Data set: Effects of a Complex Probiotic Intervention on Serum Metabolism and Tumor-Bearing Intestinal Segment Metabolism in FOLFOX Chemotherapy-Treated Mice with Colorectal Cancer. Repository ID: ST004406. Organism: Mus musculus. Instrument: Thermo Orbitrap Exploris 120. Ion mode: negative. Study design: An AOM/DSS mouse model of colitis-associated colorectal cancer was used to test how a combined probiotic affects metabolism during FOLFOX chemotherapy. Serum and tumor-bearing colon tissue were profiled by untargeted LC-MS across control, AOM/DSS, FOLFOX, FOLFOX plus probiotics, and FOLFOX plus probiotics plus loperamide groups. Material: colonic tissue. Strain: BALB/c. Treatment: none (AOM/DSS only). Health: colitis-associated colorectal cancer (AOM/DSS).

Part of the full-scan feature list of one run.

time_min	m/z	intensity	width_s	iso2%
0.92	72.009	2.2e5	38	-
0.92	118.041	2.1e5	15	-
0.92	709.317	2.1e5	5	-
0.92	351.114	1.9e5	3	-
0.92	356.170	1.2e5	21	-
0.92	237.061	1.2e5	12	-
0.92	125.035	9.3e4	5	-
0.92	806.534	8.8e4	3	-
0.92	361.235	8.7e4	12	-
0.93	400.117	3.3e5	7	-
0.93	337.122	2.4e5	7	-
0.93	337.235	2.2e5	19	-
0.93	213.149	8.2e4	7	-
0.94	85.029	4.1e5	25	-
0.94	323.072	1.3e5	15	-
0.94	365.266	1.2e5	17	-
0.94	368.082	1.0e5	7	-
0.94	944.585	9.6e4	7	-
0.94	351.055	8.7e4	8	-
0.94	811.551	8.5e4	6	-
0.95	142.020	2.5e5	25	-
0.95	422.187	2.2e5	8	-
0.95	512.267	2.1e5	9	-
0.95	353.209	1.0e5	17	-
0.95	430.207	8.2e4	13	-
0.96	173.118	4.0e5	9	-
0.96	240.035	3.8e5	15	-
0.96	324.073	1.5e5	9	-
0.96	392.177	1.1e5	5	-
0.96	290.944	1.0e5	13	-
0.96	180.029	9.5e4	7	-
0.97	177.040	1.2e6	11	-
0.97	159.029	1.1e6	12	-
0.97	100.004	1.0e6	15	-
0.97	154.947	2.1e5	18	-
0.97	171.040	1.5e5	14	-
0.97	202.026	1.3e5	16	-
0.97	97.029	1.2e5	9	-
0.97	293.062	8.9e4	9	-
0.97	181.011	8.8e4	11	-
